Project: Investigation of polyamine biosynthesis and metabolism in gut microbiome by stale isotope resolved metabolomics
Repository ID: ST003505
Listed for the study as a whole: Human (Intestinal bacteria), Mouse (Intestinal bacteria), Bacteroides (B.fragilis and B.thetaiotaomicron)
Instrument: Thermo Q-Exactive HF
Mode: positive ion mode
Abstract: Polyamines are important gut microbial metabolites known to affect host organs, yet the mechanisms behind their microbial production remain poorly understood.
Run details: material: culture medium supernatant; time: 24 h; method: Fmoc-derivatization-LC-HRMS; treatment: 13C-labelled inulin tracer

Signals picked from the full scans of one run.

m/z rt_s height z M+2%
91.0394 67 1.9e6 - -
272.0558 67 1.7e6 1 -
102.1280 67 1.5e6 - -
143.0814 67 1.3e6 1 -
164.0373 67 1.2e6 1 -
367.0226 67 1.2e6 1 -
269.1062 67 1.2e6 1 -
235.0878 67 9.3e5 - -
237.1341 67 6.7e5 - -
89.0714 67 6.1e5 - -
87.0445 67 2.8e6 1 -
186.1850 67 1.1e6 1 -
323.0588 67 9.5e5 1 -
105.0371 67 6.9e5 - -
177.0374 67 6.3e5 - -
123.0441 67 5.9e5 - -
167.0818 67 5.2e5 - -
102.1029 67 1.2e6 - -
125.0709 67 8.6e5 - -
140.0680 67 6.3e5 - -
138.0912 67 5.7e5 - -
165.1246 67 5.3e5 - -
176.0341 68 1.5e6 - -
136.0417 68 7.1e5 - -
132.1018 68 5.0e5 - -
79.0548 68 2.0e6 - -
135.1167 68 1.5e6 - -
108.0527 68 1.0e6 - -
129.1274 68 9.4e5 - -
122.0964 68 7.3e5 - -
384.1192 68 7.0e5 - -
107.0857 68 5.4e5 - -
160.1079 68 5.2e5 - -
252.1458 68 5.2e5 - -
87.0445 69 2.9e6 - -
101.0964 69 1.7e6 - -
139.1116 69 1.6e6 - -
137.1072 69 1.2e6 1 -
121.1012 69 1.1e6 - -
224.0624 69 1.0e6 - -
109.1014 69 6.7e5 - -
149.0447 69 6.5e5 - -
130.1540 69 5.7e5 - -
181.1333 69 5.3e5 - -
273.1317 69 3.1e6 1 -
148.0602 69 2.8e6 - -
81.0704 69 2.3e6 - -
151.1228 69 1.9e6 1 -
151.0696 69 5.4e5 - -
256.1763 69 1.1e6 - -
173.0782 70 1.6e6 1 -
281.0506 70 1.4e6 - -
192.0241 70 6.9e5 - -
267.0769 70 2.7e6 1 5
101.0236 70 2.2e6 1 -
218.1002 70 2.2e6 - -
77.0788 70 1.5e6 - -
162.9975 70 1.2e6 - -
179.0788 70 1.1e6 - -
178.1078 70 6.3e5 - -
131.0723 70 5.0e5 - -
108.0422 71 1.3e6 - -
81.0704 71 2.3e6 - -
137.1323 71 1.1e6 - -
250.1281 71 1.1e6 1 -
217.0097 71 9.6e5 - -
95.0859 71 7.1e5 - -
149.9773 71 6.4e5 - -
226.1182 71 6.2e5 - -
243.1825 71 1.1e6 2 -
130.1226 71 1.1e6 1 -
189.1119 71 6.0e5 - -
171.1014 71 4.8e5 - -
114.0915 72 2.4e6 - -
248.1001 72 1.3e6 1 -
158.9639 72 7.0e5 - -
100.0396 72 1.6e6 - -
130.1541 72 5.0e5 - -
129.0659 72 2.4e6 - -
127.0502 72 1.0e6 - -
130.0692 72 7.9e5 - -
132.0758 72 7.1e5 - -
131.0724 73 8.7e5 - -
135.1167 73 1.4e6 - -
83.0860 73 8.4e5 - -
136.0214 74 2.1e6 - -
81.0704 74 2.5e6 - -
115.1119 74 1.2e6 - -
173.1283 74 7.4e5 - -
195.1100 74 5.1e5 - -
521.2149 74 4.9e5 - -
181.0969 75 1.4e6 - -
314.1105 75 1.0e6 1 -
169.0581 75 7.2e5 - -
275.1022 75 5.9e5 - -
245.0949 75 1.8e6 1 -
85.0653 75 9.9e5 - -
167.0557 75 6.1e5 1 -
201.1231 75 1.8e6 1 -
197.0919 75 1.8e6 1 -
236.1002 75 1.7e6 - -
192.0445 75 8.8e5 - -
130.1543 75 5.7e5 - -
214.1183 76 2.1e6 1 -
116.0527 76 1.8e6 - -
292.1287 76 1.6e6 1 -
531.2644 76 9.0e5 - -
219.0795 76 1.3e6 1 -
130.1226 76 9.1e5 - -
88.1125 76 7.0e5 - -
130.1542 76 6.2e5 - -
171.0762 77 1.2e6 1 -
195.1128 77 9.6e5 1 -
251.1022 77 7.9e5 1 -
113.9638 77 5.4e5 - -
116.0165 77 4.9e5 - -
153.0656 77 4.9e5 - -
201.1595 78 2.6e6 1 -
250.0739 78 2.1e6 1 6
87.0445 78 2.1e6 - -
91.0394 78 1.9e6 - -
187.1075 78 1.4e6 1 -
187.1439 78 1.0e6 1 -
136.0214 78 2.1e6 - -
144.0476 78 1.1e6 - -
80.0500 79 1.4e6 - -
102.0916 79 7.9e5 - -
174.1486 79 5.8e5 - -
102.1280 79 1.5e6 - -
130.1541 79 6.4e5 - -
128.9508 80 1.3e6 - -
206.0630 80 1.1e6 1 8
149.0447 81 6.4e5 - -
79.0549 81 1.8e6 - -
130.1226 81 8.5e5 - -
191.0788 81 6.6e5 - -
185.1283 82 1.3e6 1 -
233.0951 82 1.2e6 - -
215.1751 82 1.0e6 1 -
265.1178 82 1.0e6 - -
255.0769 82 4.9e5 - -
221.0918 82 2.3e6 1 -
130.1226 82 9.1e5 - -
149.0447 82 6.1e5 - -
135.1167 83 1.4e6 - -
301.0579 83 7.0e5 - -
139.1116 83 1.6e6 - -
129.1274 83 9.0e5 - -
268.0722 83 7.3e5 1 -
97.1015 83 7.3e5 - -
136.0214 84 2.0e6 - -
246.0903 84 7.9e5 1 -
273.1317 84 3.2e6 1 -
217.1043 84 1.6e6 1 -
107.0526 84 1.2e6 1 -
195.1225 84 9.8e5 1 -
120.0237 84 8.7e5 - -
81.0704 85 2.4e6 - -
243.1825 85 2.1e6 2 -
135.1167 85 1.6e6 - -
88.0761 85 1.1e6 - -
213.0867 85 8.3e5 - -
186.1850 85 6.7e5 1 -
130.1546 85 5.2e5 - -
286.0715 86 1.3e6 - -
227.1022 86 9.9e5 - -
146.0268 86 7.0e5 1 -
209.0918 86 5.7e5 1 -
302.1957 86 2.8e6 1 -
112.0758 86 1.6e6 1 -
87.0445 86 8.1e5 - -
178.0530 86 8.1e5 - -
229.1043 87 1.1e6 - -
130.1540 87 5.6e5 - -
79.0548 87 2.2e6 - -
136.0214 87 2.1e6 - -
171.0762 87 9.7e5 1 -
149.0447 87 6.1e5 - -
219.0794 88 1.4e6 - -
201.1231 88 1.2e6 1 -
85.0653 88 1.1e6 - -
128.9508 88 1.6e6 - -
158.9611 88 1.5e6 - -
87.0445 88 7.2e5 - -
151.1228 88 2.6e6 1 -
118.0322 88 2.3e6 1 5
91.0394 89 2.0e6 - -
125.0709 89 9.7e5 - -
170.0421 89 7.7e5 - -
205.0098 89 8.0e5 - -
130.0498 89 6.8e5 - -
149.0447 89 5.8e5 - -
79.0548 89 2.0e6 - -
233.1029 89 6.9e5 1 -
183.0333 89 5.2e5 - -
105.0927 90 5.6e5 - -
122.0577 90 1.3e6 1 -
101.0793 90 1.6e6 1 -
285.1341 90 1.5e6 1 -
135.0746 90 1.2e6 - -
